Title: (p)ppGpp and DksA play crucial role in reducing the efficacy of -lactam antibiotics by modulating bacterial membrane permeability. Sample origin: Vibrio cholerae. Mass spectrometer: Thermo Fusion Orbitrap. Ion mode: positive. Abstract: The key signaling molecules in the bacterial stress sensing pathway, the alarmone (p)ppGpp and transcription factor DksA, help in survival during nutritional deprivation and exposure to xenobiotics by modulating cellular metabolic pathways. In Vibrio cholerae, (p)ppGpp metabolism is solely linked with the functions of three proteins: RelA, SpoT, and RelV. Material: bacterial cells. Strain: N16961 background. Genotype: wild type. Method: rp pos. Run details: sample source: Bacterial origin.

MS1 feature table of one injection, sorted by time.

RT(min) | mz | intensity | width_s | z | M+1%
12.53 | 305.2517 | 6.5e3 | 28 | - | -
12.53 | 127.0866 | 6.0e3 | 9 | - | -
12.53 | 139.9530 | 5.8e3 | 23 | - | -
12.56 | 183.1015 | 1.2e4 | 44 | - | -
12.56 | 478.1463 | 1.1e4 | 98 | - | -
12.56 | 468.1021 | 1.0e4 | 60 | - | -
12.56 | 187.0965 | 7.7e3 | 16 | - | -
12.56 | 226.0975 | 7.0e3 | 28 | - | -
12.56 | 88.9685 | 6.5e3 | 32 | - | -
12.56 | 164.0803 | 5.6e3 | 12 | - | -
12.59 | 129.0533 | 1.0e4 | 60 | - | -
12.59 | 172.1413 | 7.8e3 | 41 | - | -
12.59 | 108.0809 | 7.0e3 | 28 | - | -
12.59 | 239.1489 | 5.6e3 | 14 | - | -
12.62 | 112.9659 | 6.2e3 | 16 | - | -
12.62 | 138.0548 | 6.1e3 | 46 | - | -
12.65 | 158.0029 | 5.4e3 | 30 | - | -
12.68 | 208.1777 | 5.7e3 | 18 | - | -
12.71 | 168.0080 | 1.6e4 | 78 | - | -
12.71 | 372.1058 | 1.2e4 | 16 | - | -
12.71 | 151.9746 | 9.0e3 | 73 | - | -
12.71 | 175.0965 | 6.5e3 | 34 | - | -
12.71 | 229.1436 | 6.0e3 | 12 | - | -
12.73 | 479.1434 | 8.8e3 | 89 | - | -
12.73 | 117.0740 | 6.7e3 | 53 | - | -
12.76 | 167.0687 | 6.8e3 | 30 | - | -
12.76 | 185.0809 | 6.3e3 | 35 | - | -
12.76 | 179.1065 | 5.9e3 | 37 | - | -
12.76 | 267.1956 | 5.6e3 | 9 | - | -
12.79 | 141.0546 | 6.3e3 | 19 | - | -
12.79 | 334.1439 | 5.7e3 | 19 | - | -
12.82 | 111.0554 | 7.2e3 | 14 | - | -
12.82 | 171.0334 | 5.9e3 | 39 | - | -
12.85 | 238.0789 | 9.1e3 | 94 | - | -
12.85 | 284.9286 | 8.8e3 | 59 | - | -
12.88 | 117.9712 | 6.5e3 | 37 | - | -
12.88 | 231.1591 | 5.4e3 | 12 | - | -
12.88 | 165.1386 | 5.2e3 | 21 | - | -
12.88 | 310.3105 | 4.7e3 | 12 | - | -
12.91 | 183.1015 | 1.3e4 | 20 | - | -
12.91 | 280.0967 | 7.8e3 | 55 | - | -
12.91 | 127.0867 | 7.3e3 | 18 | - | -
12.91 | 278.1833 | 6.7e3 | 25 | - | -
12.91 | 242.2196 | 6.4e3 | 55 | - | -
12.91 | 226.0975 | 6.1e3 | 14 | - | -
12.91 | 265.2163 | 5.9e3 | 23 | - | -
12.91 | 95.0605 | 5.6e3 | 43 | - | -
12.94 | 594.1585 | 5.4e3 | 14 | - | -
12.97 | 257.2112 | 7.8e3 | 89 | - | -
12.97 | 123.0441 | 6.2e3 | 21 | - | -
13.00 | 225.1486 | 6.0e3 | 45 | - | -
13.03 | 133.9661 | 6.4e3 | 46 | - | -
13.06 | 305.2517 | 6.2e3 | 12 | - | -
13.09 | 217.0319 | 6.2e3 | 9 | - | -
13.09 | 191.1641 | 5.4e3 | 11 | - | -
13.09 | 173.0920 | 5.3e3 | 25 | - | -
13.12 | 195.1010 | 6.1e3 | 36 | - | -
13.15 | 165.0910 | 2.1e4 | 52 | - | -
13.15 | 301.2374 | 6.2e3 | 32 | - | -
13.15 | 163.0754 | 5.5e3 | 16 | - | -
13.15 | 81.0529 | 5.5e3 | 20 | - | -
13.18 | 306.2428 | 5.9e3 | 22 | - | -
13.21 | 331.2844 | 6.5e3 | 29 | - | -
13.24 | 468.1020 | 7.6e3 | 38 | - | -
13.24 | 449.1215 | 5.6e3 | 14 | - | -
13.24 | 226.1590 | 4.4e3 | 18 | - | -
13.27 | 183.1014 | 1.3e4 | 20 | - | -
13.27 | 181.0858 | 7.2e3 | 27 | - | -
13.27 | 145.0972 | 5.6e3 | 29 | - | -
13.30 | 129.0547 | 1.1e4 | 61 | - | -
13.33 | 193.1220 | 8.2e3 | 80 | - | -
13.36 | 179.1064 | 7.5e3 | 20 | - | -
13.36 | 137.0295 | 5.4e3 | 29 | - | -
13.39 | 165.0909 | 2.5e4 | 9 | - | -
13.39 | 235.1904 | 5.9e3 | 23 | - | -
13.39 | 226.0975 | 5.7e3 | 32 | - | -
13.39 | 125.0710 | 5.3e3 | 18 | - | -
13.42 | 243.1955 | 7.9e3 | 108 | - | -
13.42 | 153.0543 | 6.3e3 | 41 | - | -
13.42 | 161.0808 | 5.9e3 | 11 | - | -
13.42 | 201.1849 | 5.5e3 | 36 | - | -
13.42 | 251.2369 | 4.7e3 | 14 | - | -
13.45 | 357.0670 | 6.4e3 | 25 | - | -
13.45 | 158.0029 | 5.4e3 | 23 | - | -
13.48 | 278.1833 | 6.0e3 | 18 | - | -
13.48 | 191.1642 | 5.7e3 | 18 | - | -
13.48 | 199.0940 | 5.5e3 | 23 | - | -
13.48 | 135.9818 | 5.0e3 | 27 | - | -
13.48 | 221.0844 | 4.7e3 | 12 | - | -
13.54 | 165.0910 | 2.3e4 | 11 | - | -
13.54 | 428.3818 | 6.2e3 | 23 | - | -
13.57 | 305.2517 | 7.3e3 | 25 | - | -
13.57 | 239.1489 | 6.0e3 | 46 | - | -
13.57 | 83.0493 | 5.6e3 | 18 | - | -
13.57 | 393.2976 | 5.6e3 | 14 | - | -
13.60 | 162.9914 | 5.0e4 | 11 | - | -
13.60 | 131.9614 | 7.1e3 | 20 | - | -
13.63 | 111.0554 | 7.4e3 | 39 | - | -
13.63 | 131.1067 | 7.4e3 | 12 | - | -
13.66 | 141.0910 | 2.3e4 | 21 | - | -
13.66 | 163.0754 | 6.0e3 | 21 | - | -
13.69 | 225.0429 | 5.3e3 | 20 | - | -
13.69 | 245.9489 | 4.7e3 | 20 | - | -
13.77 | 197.1172 | 6.2e3 | 9 | - | -
13.77 | 235.1905 | 5.7e3 | 11 | - | -
